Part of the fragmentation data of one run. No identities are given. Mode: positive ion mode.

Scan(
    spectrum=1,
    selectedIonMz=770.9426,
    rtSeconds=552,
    masses=[158.9637, 226.9525, 362.9276, 430.9162, 485.2888, 734.4920, 767.5642, 768.0153, 768.5740, 769.0245],
    heights=[4109, 10000, 7148, 3142, 2800, 2146, 3010, 2015, 2146, 2173]
)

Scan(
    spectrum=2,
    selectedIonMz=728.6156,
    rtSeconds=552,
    masses=[226.9508, 265.9622, 685.4321, 686.4458, 706.1608, 725.1609, 725.5061, 725.5858, 726.5359, 727.0251],
    heights=[7101, 4809, 5625, 3932, 5135, 10000, 4043, 5082, 6007, 5082]
)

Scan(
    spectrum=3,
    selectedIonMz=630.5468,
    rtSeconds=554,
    masses=[226.9530, 317.1729, 318.1773, 347.2164, 362.9255, 430.9193, 628.1005, 628.4338, 628.7682, 628.9384],
    heights=[5654, 5308, 1504, 1940, 1880, 1669, 4768, 10000, 6738, 1519]
)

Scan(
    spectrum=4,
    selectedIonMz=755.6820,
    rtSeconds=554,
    masses=[158.9737, 161.1464, 226.9662, 277.1754, 365.1633, 420.0223, 470.3283, 751.6301, 753.6074, 754.1016],
    heights=[10000, 5320, 9172, 5869, 7705, 4955, 5963, 5229, 7795, 6971]
)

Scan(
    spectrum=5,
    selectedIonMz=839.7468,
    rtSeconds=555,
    masses=[158.9770, 195.1174, 226.9697, 265.9830, 301.2609, 357.1230, 362.9508, 363.9611, 447.3095, 814.9666],
    heights=[3844, 1946, 10000, 1873, 1387, 1338, 5476, 2068, 1435, 1582]
)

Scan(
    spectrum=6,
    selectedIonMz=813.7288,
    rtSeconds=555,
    masses=[226.9676, 265.9810, 362.9613, 501.3560, 531.3832, 771.5635, 810.6241, 811.1393, 811.6317, 811.8189],
    heights=[8545, 10000, 7256, 5159, 5483, 5806, 5321, 6854, 5159, 6291]
)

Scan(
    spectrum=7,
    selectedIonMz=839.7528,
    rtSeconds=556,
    masses=[158.9926, 226.9880, 227.9895, 266.0032, 362.9869, 373.2808, 373.9958, 430.9850, 555.4514, 583.4150],
    heights=[2693, 10000, 2102, 1871, 3486, 1512, 1487, 3821, 1974, 1487]
)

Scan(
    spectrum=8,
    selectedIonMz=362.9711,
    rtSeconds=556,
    masses=[90.9888, 147.0038, 158.9886, 197.7816, 226.9827, 234.1980, 270.2757, 360.3051, 361.2445, 361.2885],
    heights=[9043, 3567, 10000, 3057, 7451, 3630, 3630, 3120, 6367, 3757]
)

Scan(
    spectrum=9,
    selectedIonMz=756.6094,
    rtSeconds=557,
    masses=[129.9989, 226.9703, 362.9589, 471.3438, 472.3478, 744.1889, 753.2106, 753.5684, 753.6641, 754.6307],
    heights=[6313, 10000, 5035, 5531, 5035, 4895, 6027, 6528, 5320, 5676]
)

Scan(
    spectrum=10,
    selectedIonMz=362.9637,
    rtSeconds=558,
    masses=[158.9750, 226.9686, 227.0004, 232.0013, 243.1329, 249.1731, 252.1705, 289.2524, 360.3887, 361.2669],
    heights=[7144, 10000, 2981, 2920, 3044, 3354, 3354, 2856, 2856, 4285]
)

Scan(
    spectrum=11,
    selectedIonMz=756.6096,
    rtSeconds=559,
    masses=[158.9653, 226.9504, 265.9625, 362.9219, 690.7136, 719.9825, 725.0037, 733.2095, 753.5872, 754.5726],
    heights=[4861, 6268, 10000, 5000, 4580, 5281, 7325, 4931, 4580, 9792]
)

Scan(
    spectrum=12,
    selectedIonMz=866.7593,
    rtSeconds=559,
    masses=[129.9926, 158.9655, 197.9775, 217.0766, 226.9509, 232.9156, 265.9602, 293.0963, 430.8976, 863.6240],
    heights=[2957, 7957, 3657, 3388, 10000, 2850, 7206, 2905, 5054, 5321]
)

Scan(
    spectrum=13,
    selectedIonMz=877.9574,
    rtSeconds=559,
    masses=[226.9505, 401.9387, 430.9184, 469.9239, 605.8983, 873.1079, 873.6119, 874.1194, 874.6200, 875.6360],
    heights=[6240, 2856, 3508, 6055, 4722, 2856, 10000, 6333, 4907, 3789]
)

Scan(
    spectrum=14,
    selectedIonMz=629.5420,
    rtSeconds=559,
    masses=[139.0742, 226.9535, 317.1714, 317.2271, 318.1713, 347.2215, 371.2584, 373.2688, 375.2480, 626.5119],
    heights=[1053, 1398, 10000, 1234, 2196, 1252, 980, 998, 1180, 1724]
)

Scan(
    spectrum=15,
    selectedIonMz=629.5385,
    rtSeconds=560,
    masses=[130.1310, 158.9601, 317.1696, 318.1747, 337.0973, 345.2039, 347.2166, 626.5037, 626.7723, 627.4851],
    heights=[1378, 1940, 10000, 2056, 1449, 1565, 4485, 1846, 1401, 1636]
)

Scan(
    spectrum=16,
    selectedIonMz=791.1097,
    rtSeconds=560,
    masses=[226.9522, 702.8973, 756.5261, 757.0352, 757.5300, 758.0303, 758.5388, 787.5646, 788.5714, 789.5630],
    heights=[1884, 1088, 10000, 6948, 5439, 4561, 1493, 2208, 1412, 1770]
)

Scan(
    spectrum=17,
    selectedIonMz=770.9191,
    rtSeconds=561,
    masses=[158.9659, 226.9509, 262.2548, 265.9590, 362.9262, 363.9310, 485.2888, 513.3251, 767.5765, 768.5757],
    heights=[5249, 10000, 3354, 1655, 2418, 1635, 1525, 1721, 1329, 1635]
)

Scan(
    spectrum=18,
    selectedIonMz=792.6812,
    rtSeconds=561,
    masses=[131.9088, 265.9605, 483.3094, 756.5345, 756.7238, 757.0318, 757.5316, 758.0417, 789.5889, 790.5622],
    heights=[1176, 1379, 1324, 10000, 1231, 7425, 4943, 3181, 1214, 1214]
)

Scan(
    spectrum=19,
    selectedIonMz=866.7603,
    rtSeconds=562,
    masses=[129.9874, 158.9664, 226.9494, 268.8727, 517.2643, 583.3527, 611.3986, 613.4149, 840.9244, 864.6691],
    heights=[4700, 6887, 10000, 4039, 3908, 3908, 4966, 6556, 4170, 4170]
)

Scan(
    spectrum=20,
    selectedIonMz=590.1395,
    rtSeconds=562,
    masses=[214.1516, 303.1993, 333.1979, 449.7960, 583.2771, 585.9552, 587.4617, 587.5391, 588.4698, 588.5508],
    heights=[3280, 5079, 4497, 3968, 3386, 3492, 4444, 10000, 3545, 7513]
)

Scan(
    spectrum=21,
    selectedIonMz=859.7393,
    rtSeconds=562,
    masses=[173.1574, 226.9482, 270.9799, 430.9520, 449.0330, 792.5952, 793.5997, 794.6051, 857.5804, 857.6727],
    heights=[1160, 2185, 815, 827, 839, 10000, 4309, 3186, 852, 4321]
)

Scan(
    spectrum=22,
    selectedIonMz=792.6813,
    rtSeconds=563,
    masses=[185.0432, 186.0426, 376.3184, 612.5458, 756.5253, 757.0327, 757.5334, 758.0382, 758.5280, 789.5928],
    heights=[1090, 1151, 1420, 1188, 6988, 10000, 5020, 1689, 1126, 1212]
)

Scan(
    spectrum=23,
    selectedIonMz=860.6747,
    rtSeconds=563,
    masses=[158.9677, 217.0800, 226.9611, 482.3114, 617.4291, 792.5960, 793.5974, 794.6086, 857.6680, 858.6673],
    heights=[1153, 1081, 1527, 1009, 1283, 10000, 2421, 2075, 4771, 2869]
)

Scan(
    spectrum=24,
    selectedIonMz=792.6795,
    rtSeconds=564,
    masses=[158.9648, 226.9535, 482.3018, 527.1162, 756.5287, 757.0321, 757.5293, 758.0392, 789.6498, 790.0339],
    heights=[930, 1553, 1106, 918, 9733, 10000, 5331, 2870, 753, 812]
)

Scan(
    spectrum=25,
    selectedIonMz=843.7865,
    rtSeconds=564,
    masses=[158.9675, 226.9490, 243.9437, 433.3441, 434.3495, 451.3536, 489.2965, 829.3800, 839.6387, 840.6573],
    heights=[1381, 2201, 1324, 10000, 2781, 2015, 1306, 1288, 1847, 2351]
)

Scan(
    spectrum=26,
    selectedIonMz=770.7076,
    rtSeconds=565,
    masses=[158.9644, 226.9535, 265.9643, 362.9272, 365.1339, 430.9161, 498.9015, 736.5034, 767.6000, 768.6086],
    heights=[4220, 10000, 2180, 6441, 4799, 3858, 3140, 2460, 1920, 2140]
)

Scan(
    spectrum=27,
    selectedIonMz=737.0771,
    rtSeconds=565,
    masses=[158.9637, 226.9500, 265.9639, 309.2740, 362.9267, 428.0058, 702.5009, 734.5413, 735.4900, 735.5619],
    heights=[3039, 10000, 4079, 2439, 5517, 2480, 3238, 4359, 2759, 3238]
)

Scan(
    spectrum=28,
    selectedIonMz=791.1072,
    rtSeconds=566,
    masses=[226.9548, 265.9656, 756.5284, 757.0339, 757.5358, 758.0353, 758.5302, 787.6105, 788.5793, 789.5419],
    heights=[2388, 1178, 10000, 9785, 5898, 2078, 1510, 1103, 1553, 1777]
)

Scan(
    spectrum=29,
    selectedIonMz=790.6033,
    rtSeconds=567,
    masses=[226.9514, 265.9639, 430.9084, 756.5294, 757.0264, 757.5359, 758.0312, 758.5399, 787.5605, 788.5759],
    heights=[1666, 776, 919, 10000, 8359, 4336, 2178, 1467, 843, 881]
)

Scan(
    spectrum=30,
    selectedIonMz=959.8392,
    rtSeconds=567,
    masses=[226.9527, 227.9500, 265.9603, 430.9130, 435.2342, 798.0951, 955.6810, 956.6697, 957.6910, 957.7645],
    heights=[10000, 2545, 1940, 1849, 2699, 1879, 2000, 1818, 2455, 1818]
)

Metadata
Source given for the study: LapTop
Mass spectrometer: maXis
Study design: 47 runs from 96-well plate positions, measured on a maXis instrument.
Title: LapTop v2
